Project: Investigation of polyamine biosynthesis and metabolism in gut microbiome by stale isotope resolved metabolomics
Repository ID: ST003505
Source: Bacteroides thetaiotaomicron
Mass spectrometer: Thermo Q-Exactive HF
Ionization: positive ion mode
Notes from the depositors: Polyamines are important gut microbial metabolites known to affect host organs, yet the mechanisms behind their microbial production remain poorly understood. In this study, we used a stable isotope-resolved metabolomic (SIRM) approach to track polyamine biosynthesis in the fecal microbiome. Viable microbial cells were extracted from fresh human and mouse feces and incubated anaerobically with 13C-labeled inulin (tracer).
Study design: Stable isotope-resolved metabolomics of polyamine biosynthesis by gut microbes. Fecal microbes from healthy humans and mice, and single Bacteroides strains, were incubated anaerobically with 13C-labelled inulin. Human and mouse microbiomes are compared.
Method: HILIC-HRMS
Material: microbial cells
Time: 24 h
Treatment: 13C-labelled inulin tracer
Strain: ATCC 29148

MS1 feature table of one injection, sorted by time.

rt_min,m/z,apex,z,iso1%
1.48,171.1127,6.9e5,-,-
1.48,107.0706,4.7e5,-,-
1.48,355.3680,1.6e6,-,-
1.48,113.1076,7.4e5,-,-
1.48,131.1179,5.1e5,-,-
1.48,334.3100,2.6e5,1,24
1.50,59.0611,1.0e6,1,3
1.51,101.0798,5.2e5,-,-
1.51,107.0706,4.6e5,-,-
1.51,89.0714,4.0e5,-,-
1.51,60.0451,4.3e5,-,-
1.52,130.1591,3.2e6,-,-
1.52,118.0864,2.3e6,-,-
1.52,212.0950,1.8e6,-,-
1.52,336.3258,8.9e5,-,-
1.52,180.1594,7.8e5,-,-
1.52,104.0709,5.3e5,1,7
1.52,356.3716,4.2e5,-,-
1.54,87.0922,3.3e5,-,-
1.57,107.0705,4.5e5,-,-
1.65,303.1984,3.8e5,-,-
1.65,313.7981,2.9e5,-,-
1.66,263.9349,4.1e5,-,-
1.67,292.1918,2.1e6,-,-
1.67,128.9536,1.5e6,-,-
1.67,347.2266,6.6e5,-,-
1.67,434.0316,5.9e5,-,-
1.67,331.9570,2.9e5,-,-
1.67,412.3052,2.8e5,2,55
1.68,320.6997,1.8e6,-,-
1.68,363.2372,1.7e6,2,25
1.68,320.9506,1.5e6,-,-
1.68,328.2019,8.4e5,-,-
1.68,521.6566,6.8e5,-,-
1.68,290.5906,6.3e5,-,-
1.68,313.5975,6.3e5,-,-
1.68,433.7811,6.2e5,2,52
1.68,370.0325,6.0e5,-,-
1.68,685.2029,5.8e5,-,-
1.68,437.6019,5.6e5,3,60
1.68,381.2198,5.3e5,-,-
1.68,328.4532,4.7e5,-,-
1.68,398.9969,4.3e5,2,47
1.68,399.2451,3.7e5,-,-
1.68,392.2466,3.6e5,-,-
1.68,462.7905,3.4e5,-,-
1.68,450.7710,3.3e5,2,50
1.68,367.4779,2.8e5,2,70
1.68,570.8244,2.8e5,-,-
1.68,395.5766,2.6e5,-,-
1.69,427.2640,3.0e6,3,76
1.69,362.9863,2.1e6,2,40
1.69,391.4941,2.0e6,-,-
1.69,647.4580,1.7e6,1,44
1.69,313.3967,6.8e5,-,-
1.69,540.4248,6.4e5,-,-
1.69,536.1650,5.7e5,-,-
1.69,686.2009,5.3e5,-,-
1.69,404.2630,4.9e5,-,-
1.69,710.5174,4.4e5,-,-
1.69,290.1888,4.3e5,3,40
1.69,331.7058,4.3e5,2,29
1.69,568.4560,4.3e5,-,-
1.69,682.4858,4.1e5,-,-
1.69,309.8705,3.8e5,-,-
1.69,290.9918,3.6e5,-,-
1.69,489.7543,3.5e5,2,49
1.69,427.5051,3.4e5,2,49
1.69,428.2676,3.2e5,-,-
1.69,764.5729,2.9e5,-,-
1.69,383.2208,2.7e5,3,62
1.70,292.4427,1.3e6,2,21
1.70,347.4269,6.6e5,-,-
1.70,292.6934,5.9e5,-,-
1.70,475.2779,5.3e5,3,78
1.70,262.8389,4.3e5,3,59
1.70,300.8495,4.3e5,-,-
1.70,374.2437,3.4e5,-,-
1.71,370.2329,7.0e5,-,-
1.71,333.5400,6.1e5,3,39
1.71,462.5395,5.3e5,-,-
1.71,321.2014,4.6e5,-,-
1.71,370.4339,4.0e5,-,-
1.71,436.3418,3.9e5,-,-
1.71,373.9926,3.6e5,-,-
1.71,403.8618,3.3e5,-,-
1.71,347.6275,3.1e5,-,-
1.71,399.5912,2.7e5,-,-
1.72,708.5108,3.2e6,1,51
1.72,351.2428,1.2e6,-,-
1.72,663.4528,1.0e6,1,47
1.72,391.9958,1.0e6,-,-
1.72,427.9328,9.7e5,-,-
1.72,437.2675,8.4e5,-,-
1.72,380.8854,7.6e5,-,-
1.72,483.6470,7.4e5,3,101
1.72,290.7911,5.9e5,-,-
1.72,682.3625,5.5e5,1,43
1.72,403.9287,5.4e5,-,-
1.72,432.7385,4.9e5,-,-
1.72,356.9611,4.4e5,-,-
1.72,362.2973,3.6e5,-,-
1.72,427.7557,3.2e5,-,-
1.72,402.5005,3.0e5,2,52
1.72,586.5399,2.9e5,-,-
1.72,640.3919,2.8e5,2,74
1.73,680.4794,3.0e6,1,45
1.73,654.3312,1.1e6,-,-
1.73,429.2352,8.6e5,2,51
1.73,334.4785,7.0e5,-,-
1.73,758.2209,6.9e5,1,77
1.73,614.5711,6.7e5,1,35
1.73,356.7101,5.3e5,-,-
1.73,347.5464,4.9e5,-,-
1.73,583.3765,4.8e5,2,81
1.73,468.4409,4.0e5,-,-
1.73,393.7548,3.7e5,1,37
1.73,463.8005,3.4e5,-,-
1.73,351.9797,3.3e5,-,-
1.73,395.2422,3.1e5,-,-
1.73,367.7286,3.1e5,-,-
1.73,532.4390,2.8e5,-,-
1.73,541.4278,2.7e5,-,-
1.73,537.1657,2.7e5,-,-
1.73,301.1841,2.5e5,3,80
1.74,332.8712,3.3e6,3,54
1.74,498.8032,2.1e6,2,56
1.74,391.7450,1.9e6,-,-
1.74,342.8747,1.2e6,3,57
1.74,425.7743,1.1e6,2,53
1.74,684.2021,9.7e5,-,-
1.74,610.1835,7.3e5,1,61
1.74,263.6840,6.8e5,2,29
1.74,440.4094,6.7e5,1,30
1.74,521.9910,5.9e5,3,65
1.74,462.2891,5.9e5,-,-
1.74,513.8086,5.8e5,2,57
1.74,304.8642,5.7e5,3,54
1.74,309.5360,5.2e5,-,-
1.74,336.5673,3.2e5,-,-
1.74,456.7928,3.0e5,-,-
1.74,422.5921,2.7e5,3,82
1.74,445.6355,2.6e5,3,84
1.75,351.5773,7.4e5,3,43
1.75,309.1814,7.4e5,2,36
1.75,379.2272,6.7e5,2,51
1.75,391.2837,5.0e5,1,29
1.75,280.1853,3.7e5,3,54
1.75,571.6864,2.6e5,-,-
1.76,431.3839,2.2e6,-,-
1.76,372.2195,1.6e6,2,42
1.76,402.3938,7.4e5,1,29
1.76,374.5779,5.0e5,3,67
1.76,334.7292,4.8e5,-,-
1.76,402.7515,3.4e5,-,-
1.76,303.4492,3.0e5,-,-
1.76,713.4213,2.9e5,-,-
1.76,347.8809,2.6e5,-,-
1.77,257.1847,7.8e5,-,-
1.77,252.1657,7.3e5,-,-
1.77,518.3685,4.9e5,-,-
1.77,350.2065,3.8e5,-,-
1.77,404.0622,3.0e5,-,-
1.77,378.2376,3.0e5,-,-
1.77,253.1641,2.5e5,-,-
1.80,256.8502,1.5e6,-,-
1.80,542.3357,4.4e5,3,76
1.80,527.6605,3.7e5,-,-
1.80,321.2219,3.4e5,-,-
1.80,336.9021,2.6e5,-,-
1.81,618.3478,1.5e6,1,35
1.81,209.1535,4.4e5,-,-
1.81,419.7743,3.6e5,2,56
1.81,642.6025,3.6e5,-,-
1.81,546.3996,3.3e5,-,-
1.81,581.2918,2.7e5,-,-
1.81,426.6682,2.7e5,-,-
1.81,252.6673,2.6e5,-,-
1.81,462.1462,2.5e5,-,-
1.82,432.3874,6.2e5,-,-
1.82,271.5256,3.3e5,3,59
1.82,557.0111,3.1e5,3,83
1.82,406.1380,2.6e5,-,-
1.83,513.3201,2.8e5,3,49
1.84,322.2116,1.5e6,2,38
1.85,381.2974,1.1e6,1,22
1.85,376.3418,9.0e5,1,27
1.85,353.2659,8.9e5,1,18
1.85,504.3890,6.1e5,-,-
1.85,331.2841,3.7e5,-,-
1.85,404.3731,3.0e5,-,-
1.85,439.3030,3.0e5,-,-
1.85,344.3157,2.9e5,-,-
1.86,282.2789,2.6e6,1,21
1.86,384.7717,1.3e6,1,18
1.86,476.3579,6.1e5,-,-
1.86,280.2633,5.2e5,-,-
1.86,388.3417,3.9e5,-,-
1.86,362.7586,3.4e5,-,-
1.86,408.3079,3.1e5,-,-
